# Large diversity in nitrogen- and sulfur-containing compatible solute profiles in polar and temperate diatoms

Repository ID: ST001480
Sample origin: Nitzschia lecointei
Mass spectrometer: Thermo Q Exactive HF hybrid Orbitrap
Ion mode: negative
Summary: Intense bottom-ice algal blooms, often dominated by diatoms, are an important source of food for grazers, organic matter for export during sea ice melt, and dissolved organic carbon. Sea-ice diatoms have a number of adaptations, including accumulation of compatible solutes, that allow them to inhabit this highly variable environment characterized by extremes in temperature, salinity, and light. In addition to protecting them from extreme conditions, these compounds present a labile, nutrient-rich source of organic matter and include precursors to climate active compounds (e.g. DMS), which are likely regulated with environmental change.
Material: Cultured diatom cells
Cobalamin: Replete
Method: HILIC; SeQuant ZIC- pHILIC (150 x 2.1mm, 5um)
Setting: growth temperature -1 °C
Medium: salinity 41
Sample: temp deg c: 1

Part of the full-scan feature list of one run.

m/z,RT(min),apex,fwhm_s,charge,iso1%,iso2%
89.969,9.60,1.7e5,23,-,-,-
211.001,9.60,1.1e5,15,-,-,-
154.116,9.60,7.1e4,5,-,-,-
158.017,9.60,6.5e4,7,-,-,-
108.919,9.60,6.5e4,7,-,-,-
136.990,9.61,7.5e5,4,-,-,-
166.835,9.61,7.3e5,5,-,-,-
96.959,9.61,4.2e5,105,-,-,-
237.124,9.61,3.5e5,23,-,-,-
103.003,9.61,2.9e5,18,-,-,-
123.901,9.61,1.9e5,31,-,-,-
310.028,9.61,1.9e5,10,-,-,-
257.939,9.61,1.3e5,12,-,-,-
180.859,9.61,1.3e5,6,-,-,-
311.169,9.61,7.0e4,24,-,-,-
164.027,9.61,6.3e4,6,-,-,-
325.185,9.61,5.6e4,10,-,-,-
61.004,9.63,1.7e5,13,-,-,-
153.525,9.63,1.4e5,15,-,-,-
101.060,9.63,5.0e4,7,-,-,-
157.051,9.64,3.3e5,4,-,-,-
159.067,9.64,3.1e5,4,-,-,-
112.922,9.64,2.6e5,50,-,-,-
180.066,9.64,1.0e5,14,-,-,-
152.001,9.64,6.0e4,11,-,-,-
120.019,9.64,5.6e4,19,-,-,-
168.012,9.65,2.6e5,24,-,-,-
162.842,9.65,2.6e5,5,-,-,-
213.961,9.65,1.5e5,15,-,-,-
126.903,9.65,1.1e5,40,-,-,-
61.027,9.65,6.3e4,19,-,-,-
586.177,9.65,5.4e4,7,-,-,-
114.919,9.67,7.2e4,44,-,-,-
157.036,9.70,3.1e5,13,-,-,-
443.823,9.70,1.2e5,17,-,-,-
443.805,9.70,8.7e4,14,-,-,-
110.925,9.72,3.0e5,52,-,-,-
168.009,9.72,2.1e5,21,-,-,-
189.994,9.72,1.4e5,17,-,-,-
179.056,9.72,1.2e5,17,-,-,-
225.017,9.72,1.2e5,13,-,-,-
154.511,9.72,1.1e5,16,-,-,-
93.008,9.72,1.0e5,12,-,-,-
111.926,9.72,6.8e4,5,-,-,-
85.028,9.73,5.4e5,18,-,-,-
249.938,9.73,2.2e5,13,-,-,-
101.023,9.73,1.6e5,10,-,-,-
67.018,9.73,1.3e5,14,-,-,-
226.956,9.73,1.1e5,12,-,-,-
215.012,9.73,1.1e5,21,-,-,-
209.934,9.73,9.1e4,17,-,-,-
198.954,9.73,8.5e4,29,-,-,-
184.062,9.73,8.4e4,5,-,-,-
208.934,9.75,6.8e5,29,-,-,-
211.977,9.75,4.4e5,14,-,-,-
211.964,9.75,3.2e5,9,-,-,-
136.862,9.75,3.0e5,36,-,-,-
224.959,9.75,2.9e5,11,-,-,-
210.931,9.75,2.9e5,29,-,-,-
247.941,9.75,2.8e5,16,-,-,-
155.910,9.75,2.4e5,8,-,-,-
232.924,9.75,1.9e5,8,-,-,-
335.034,9.75,1.8e5,14,-,-,-
203.092,9.75,1.6e5,12,-,-,-
262.933,9.75,1.3e5,22,-,-,-
260.936,9.75,1.3e5,15,-,-,-
152.046,9.75,1.1e5,13,-,-,-
172.957,9.75,1.1e5,15,-,-,-
116.933,9.75,7.7e4,12,-,-,-
239.004,9.77,2.2e5,9,-,-,-
286.912,9.77,2.0e5,9,-,-,-
228.953,9.77,1.5e5,8,-,-,-
157.907,9.77,1.4e5,11,-,-,-
230.950,9.77,1.4e5,6,-,-,-
172.062,9.77,1.2e5,16,-,-,-
632.089,9.77,1.1e5,7,-,-,-
192.975,9.77,9.2e4,5,-,-,-
121.040,9.77,8.6e4,7,-,-,-
330.920,9.77,8.4e4,5,-,-,-
251.071,9.77,8.3e4,15,-,-,-
213.973,9.78,1.6e5,19,-,-,-
191.056,9.78,1.5e5,12,-,-,-
288.909,9.78,9.3e4,5,-,-,-
145.051,9.80,6.8e5,9,-,-,-
60.983,9.80,5.7e5,9,-,-,-
121.051,9.80,4.2e5,9,-,-,-
131.035,9.80,3.6e5,17,-,-,-
136.051,9.80,3.6e5,6,-,-,-
186.078,9.80,3.3e5,5,-,-,-
122.035,9.80,3.2e5,7,-,-,-
99.008,9.80,2.4e5,16,-,-,-
147.029,9.80,2.1e5,14,-,-,-
198.078,9.80,1.8e5,8,-,-,-
124.051,9.80,1.7e5,8,-,-,-
92.959,9.80,1.7e5,12,-,-,-
90.009,9.80,1.5e5,9,-,-,-
162.067,9.80,1.3e5,12,-,-,-
116.024,9.80,1.2e5,15,-,-,-
177.077,9.80,1.2e5,13,-,-,-
242.104,9.80,1.2e5,6,-,-,-
111.019,9.80,1.1e5,28,-,-,-
173.046,9.80,1.0e5,12,-,-,-
125.035,9.80,1.0e5,24,-,-,-
146.072,9.80,9.8e4,22,-,-,-
379.985,9.80,8.8e4,8,-,-,-
87.019,9.80,8.0e4,7,-,-,-
100.003,9.80,7.2e4,16,-,-,-
331.025,9.81,2.3e5,11,-,-,-
366.990,9.81,1.0e5,9,-,-,-
75.008,9.83,7.3e5,15,-,-,-
60.979,9.83,1.4e5,15,-,-,-
346.046,9.83,1.3e5,4,-,-,-
88.003,9.83,1.0e5,12,-,-,-
74.024,9.83,7.7e4,6,-,-,-
172.830,9.84,2.2e5,9,-,-,-
344.021,9.84,2.1e5,14,-,-,-
193.997,9.84,1.2e5,8,-,-,-
499.033,9.84,8.8e4,7,-,-,-
169.833,9.86,5.3e5,10,-,-,-
61.115,9.86,4.6e5,7,-,-,-
167.836,9.86,3.6e5,11,-,-,-
170.833,9.86,3.6e5,12,-,-,-
171.831,9.86,2.7e5,9,-,-,-
60.957,9.86,2.3e5,19,-,-,-
87.008,9.86,2.0e5,56,-,-,-
168.836,9.86,1.9e5,12,-,-,-
174.828,9.86,9.7e4,4,-,-,-
101.060,9.86,8.6e4,14,-,-,-
155.001,9.88,4.1e5,15,-,-,-
91.021,9.88,1.1e5,22,-,-,-
61.002,9.89,4.3e5,10,-,-,-
157.011,9.89,1.0e5,15,-,-,-
188.995,9.91,2.2e5,8,-,-,-
206.993,9.91,2.0e5,8,-,-,-
60.973,9.91,1.4e5,12,-,-,-
325.033,9.91,1.3e5,6,-,-,-
172.957,9.91,1.3e5,7,-,-,-
61.115,9.92,4.1e5,6,-,-,-
87.044,9.92,1.2e5,21,-,-,-
75.993,9.92,1.0e5,13,-,-,-
222.970,9.92,8.0e4,8,-,-,-
116.927,9.95,4.7e5,11,-,-,-
73.028,9.95,1.4e5,43,-,-,-
95.975,9.97,7.3e5,14,-,-,-
173.082,9.97,3.0e5,13,-,-,-
130.040,9.98,5.8e5,4,-,-,-
105.045,9.98,4.9e5,20,-,-,-
148.051,9.98,4.7e5,15,-,-,-
157.051,9.98,3.8e5,9,-,-,-
133.051,9.98,3.2e5,6,-,-,-
147.067,9.98,2.3e5,6,-,-,-
124.051,9.98,2.3e5,18,-,-,-
135.944,9.98,1.4e5,11,-,-,-
125.899,10.00,1.0e5,14,-,-,-
167.057,10.00,8.9e4,5,-,-,-
146.071,10.01,1.6e5,18,-,-,-
413.064,10.01,8.9e4,7,-,-,-
339.904,10.01,7.4e4,11,-,-,-
267.025,10.03,4.5e5,11,-,-,-
61.027,10.03,2.8e5,27,-,-,-
344.969,10.03,1.7e5,5,-,-,-
282.990,10.03,1.4e5,5,-,-,-
88.003,10.03,1.2e5,13,-,-,-
267.013,10.04,3.7e5,9,-,-,-
134.071,10.04,8.7e4,13,-,-,-
283.637,10.04,8.0e4,13,-,-,-
60.983,10.06,6.7e5,5,-,-,-
60.869,10.06,4.9e5,20,-,-,-
115.039,10.07,2.0e5,39,-,-,-
207.051,10.07,1.7e5,15,-,-,-
138.066,10.07,1.6e5,24,-,-,-
121.040,10.07,1.3e5,12,-,-,-
171.067,10.09,3.9e5,7,-,-,-
131.035,10.09,3.7e5,17,-,-,-
107.043,10.09,2.8e5,10,-,-,-
625.134,10.09,2.6e5,6,-,-,-
78.958,10.09,2.4e5,12,-,-,-
198.078,10.09,2.3e5,4,-,-,-
202.073,10.09,1.4e5,5,-,-,-
339.046,10.09,1.3e5,7,-,-,-
188.997,10.09,1.2e5,16,-,-,-
339.034,10.10,1.5e5,11,-,-,-
101.060,10.10,1.3e5,5,-,-,-
242.895,10.10,1.0e5,11,-,-,-
227.438,10.12,1.6e5,12,-,-,-
201.077,10.13,1.2e5,11,-,-,-
145.051,10.15,6.6e5,8,-,-,-
175.061,10.15,4.2e5,19,-,-,-
61.003,10.15,3.7e5,22,-,-,-
171.006,10.15,2.9e5,13,-,-,-
111.055,10.15,2.5e5,9,-,-,-
107.024,10.15,2.4e5,9,-,-,-
242.901,10.15,1.2e5,15,-,-,-
172.062,10.15,8.6e4,11,-,-,-
65.013,10.16,6.1e5,4,-,-,-
82.040,10.16,4.0e5,15,-,-,-
136.051,10.16,3.3e5,10,-,-,-
60.979,10.16,3.2e5,12,-,-,-
61.005,10.16,2.6e5,9,-,-,-
110.035,10.16,2.4e5,16,-,-,-
61.009,10.16,2.0e5,23,-,-,-
99.019,10.16,1.9e5,20,-,-,-
60.974,10.16,1.8e5,5,-,-,-
96.056,10.16,1.4e5,23,-,-,-
173.046,10.16,1.2e5,12,-,-,-
152.995,10.18,5.0e5,13,-,-,-
129.003,10.18,4.7e5,24,-,-,-
206.163,10.18,9.9e4,6,-,-,-
112.984,10.19,1.1e5,7,-,-,-
110.993,10.21,1.9e5,19,-,-,-
87.019,10.21,1.1e5,17,-,-,-
116.006,10.21,9.5e4,11,-,-,-
123.901,10.22,2.5e5,43,-,-,-
179.056,10.22,1.4e5,18,-,-,-
130.004,10.22,9.4e4,8,-,-,-
80.916,10.23,5.2e5,5,-,-,-
72.992,10.23,1.3e5,17,-,-,-
179.034,10.23,1.0e5,9,-,-,-
329.074,10.25,4.8e5,9,-,-,-
273.121,10.25,3.2e5,14,-,-,-
253.003,10.25,1.7e5,12,-,-,-
119.016,10.25,1.5e5,13,-,-,-
144.975,10.25,1.3e5,7,-,-,-
111.005,10.25,1.0e5,7,-,-,-
731.195,10.26,3.7e5,9,1,40,-
102.055,10.26,3.5e5,10,-,-,-
198.992,10.26,2.1e5,17,-,-,-
169.098,10.26,1.6e5,18,-,-,-
231.087,10.26,1.1e5,8,-,-,-
288.998,10.26,1.1e5,11,-,-,-
183.014,10.28,7.2e5,12,-,-,-
124.006,10.28,7.0e5,11,-,-,-
61.036,10.28,2.6e5,52,-,-,-
116.933,10.28,1.2e5,14,-,-,-
282.102,10.28,1.1e5,13,-,-,-
131.001,10.28,9.5e4,14,-,-,-
173.092,10.28,8.2e4,4,-,-,-
185.012,10.29,1.1e5,9,-,-,-
61.017,10.31,4.3e5,9,-,-,-
101.023,10.32,4.3e5,22,-,-,-
60.978,10.32,1.8e5,9,-,-,-
144.981,10.34,2.4e5,19,-,-,-
193.014,10.34,1.9e5,13,-,-,-
60.974,10.34,1.2e5,7,-,-,-
119.034,10.35,1.8e5,14,-,-,-
125.899,10.35,9.9e4,7,-,-,-
87.044,10.37,9.9e4,11,-,-,-
72.008,10.38,1.1e5,13,-,-,-
135.944,10.38,1.0e5,19,-,-,-
171.011,10.38,9.5e4,11,-,-,-
121.051,10.40,5.3e5,16,-,-,-
171.067,10.40,4.6e5,11,-,-,-
74.024,10.40,3.3e5,11,-,-,-
81.045,10.40,3.1e5,6,-,-,-
111.055,10.40,2.7e5,17,-,-,-
138.066,10.40,2.6e5,11,-,-,-
214.080,10.40,2.6e5,42,-,-,-
97.040,10.40,1.9e5,12,-,-,-
61.010,10.40,1.4e5,30,-,-,-
190.073,10.40,1.2e5,6,-,-,-
328.125,10.41,4.0e5,7,-,-,-
112.998,10.41,2.2e5,29,-,-,-
89.023,10.41,2.2e5,53,-,-,-
209.066,10.42,2.6e5,15,-,-,-
60.957,10.42,2.4e5,10,-,-,-
61.006,10.42,2.2e5,21,-,-,-
78.918,10.42,9.3e4,8,-,-,-
112.039,10.44,1.3e5,11,-,-,-
61.017,10.45,4.5e5,9,-,-,-
227.436,10.45,1.8e5,18,-,-,-
125.035,10.47,1.3e5,20,-,-,-
372.152,10.48,7.3e5,12,-,-,-
61.016,10.48,6.9e5,7,-,-,-
228.070,10.48,1.0e5,9,-,-,-
115.075,10.50,1.5e5,50,-,-,-
347.084,10.50,1.4e5,9,-,-,-
60.981,10.51,7.0e5,4,-,-,-
339.904,10.51,1.6e5,71,-,-,-
275.075,10.53,3.4e5,11,-,-,-
191.019,10.53,2.3e5,7,-,-,-
61.115,10.54,5.1e5,41,-,-,-
60.869,10.54,5.0e5,31,-,-,-
275.063,10.54,3.0e5,11,-,-,-
93.033,10.54,2.3e5,14,-,-,-
177.078,10.54,1.8e5,17,-,-,-
96.008,10.54,1.6e5,46,-,-,-
290.073,10.54,1.6e5,11,-,-,-
161.083,10.54,9.8e4,9,-,-,-
291.067,10.56,5.0e5,10,-,-,-
404.559,10.56,8.8e4,10,-,-,-
120.056,10.57,7.4e5,6,-,-,-
130.040,10.57,6.3e5,7,-,-,-
118.040,10.57,6.0e5,6,-,-,-
148.051,10.57,5.5e5,5,-,-,-
157.051,10.57,5.2e5,7,-,-,-
133.051,10.57,5.1e5,7,-,-,-
90.009,10.57,4.9e5,6,-,-,-
159.066,10.57,4.8e5,6,-,-,-
316.089,10.57,4.4e5,9,-,-,-
162.067,10.57,3.0e5,16,-,-,-
89.013,10.57,2.8e5,9,-,-,-
172.062,10.57,2.8e5,5,-,-,-
198.078,10.57,2.6e5,14,-,-,-
214.081,10.57,2.3e5,11,-,-,-
173.082,10.57,2.1e5,8,-,-,-
157.123,10.57,2.0e5,20,-,-,-
160.051,10.57,1.9e5,8,-,-,-
202.073,10.57,1.9e5,8,-,-,-
225.089,10.57,1.5e5,9,-,-,-
201.077,10.57,1.5e5,7,-,-,-
373.100,10.57,1.4e5,11,-,-,-
121.040,10.57,1.2e5,25,-,-,-
119.060,10.57,1.1e5,10,-,-,-
154.017,10.60,6.6e5,4,-,-,-
78.918,10.60,2.1e5,12,-,-,-
61.011,10.60,1.7e5,10,-,-,-
187.061,10.62,3.0e5,14,-,-,-
429.162,10.62,1.8e5,8,-,-,-
60.972,10.62,1.6e5,5,-,-,-
164.035,10.62,1.6e5,66,-,-,-
73.028,10.62,1.4e5,9,-,-,-
197.043,10.63,5.1e5,13,-,-,-
197.030,10.63,4.8e5,14,-,-,-
61.027,10.63,2.9e5,13,-,-,-
410.204,10.63,2.6e5,7,-,-,-
227.434,10.63,2.2e5,87,-,-,-
78.966,10.63,2.0e5,25,-,-,-
143.107,10.63,1.5e5,20,-,-,-
108.019,10.63,9.8e4,11,-,-,-
373.112,10.65,1.5e5,11,-,-,-
163.024,10.66,1.6e5,27,-,-,-
122.035,10.67,2.7e5,17,-,-,-
60.957,10.67,2.5e5,11,-,-,-
131.070,10.67,1.3e5,14,-,-,-
193.035,10.67,1.0e5,7,-,-,-
205.159,10.69,5.6e5,703,-,-,-
256.142,10.69,2.3e5,13,-,-,-
101.060,10.70,1.4e5,28,-,-,-
72.992,10.70,1.1e5,12,-,-,-
112.984,10.70,1.0e5,21,-,-,-
133.040,10.70,9.2e4,6,-,-,-
191.056,10.70,8.6e4,14,-,-,-
191.037,10.70,7.3e4,12,-,-,-
146.072,10.72,8.6e4,6,-,-,-
96.976,10.73,4.9e5,30,-,-,-
77.968,10.73,1.4e5,13,-,-,-
166.054,10.75,5.6e5,58,-,-,-
113.023,10.75,1.6e5,39,-,-,-
206.163,10.75,1.1e5,7,-,-,-
242.052,10.75,9.1e4,7,-,-,-
61.017,10.77,2.4e5,17,-,-,-
137.035,10.77,1.5e5,22,-,-,-
96.984,10.77,1.4e5,28,-,-,-
427.123,10.77,1.4e5,11,-,-,-
87.044,10.77,9.4e4,8,-,-,-
95.979,10.78,7.0e5,34,-,-,-
82.029,10.78,3.6e5,12,-,-,-
174.954,10.79,2.2e5,14,-,-,-
171.011,10.79,1.9e5,48,-,-,-
140.965,10.79,1.8e5,14,-,-,-
65.997,10.79,1.8e5,13,-,-,-
93.045,10.79,1.3e5,7,-,-,-
112.039,10.79,1.3e5,9,-,-,-
156.943,10.79,1.0e5,25,-,-,-
61.027,10.81,2.8e5,17,-,-,-
134.960,10.81,2.1e5,22,-,-,-
72.008,10.81,1.3e5,11,-,-,-
84.008,10.84,1.5e5,68,-,-,-
210.931,10.84,1.4e5,10,-,-,-
125.899,10.84,9.4e4,8,-,-,-
173.957,10.85,2.8e5,20,-,-,-
215.033,10.85,2.6e5,24,-,-,-
232.925,10.85,2.3e5,8,-,-,-
131.035,10.87,3.4e5,16,-,-,-
60.947,10.87,3.1e5,18,-,-,-
208.934,10.87,2.7e5,17,-,-,-
61.036,10.87,2.4e5,16,-,-,-
75.993,10.87,1.5e5,34,-,-,-
235.953,10.87,1.2e5,21,-,-,-
98.966,10.87,1.1e5,15,-,-,-
132.983,10.88,1.7e5,16,-,-,-
155.946,10.88,1.6e5,20,-,-,-
177.041,10.88,1.1e5,15,-,-,-
148.961,10.88,9.3e4,12,-,-,-
61.004,10.90,2.0e5,19,-,-,-
180.957,10.90,1.6e5,10,-,-,-
61.010,10.90,1.5e5,14,-,-,-
96.056,10.90,1.1e5,17,-,-,-
88.003,10.90,1.0e5,12,-,-,-
179.056,10.90,8.6e4,5,-,-,-
214.081,10.91,2.4e5,16,-,-,-
117.928,10.91,9.3e4,8,-,-,-
61.017,10.93,6.4e5,10,-,-,-
116.927,10.93,5.5e5,27,-,-,-
194.905,10.95,3.3e5,19,-,-,-
283.265,10.95,3.3e5,102,-,-,-
61.115,10.96,5.4e5,39,-,-,-
60.869,10.96,5.0e5,29,-,-,-
226.054,10.98,3.0e5,64,-,-,-
181.014,10.98,2.4e5,10,-,-,-
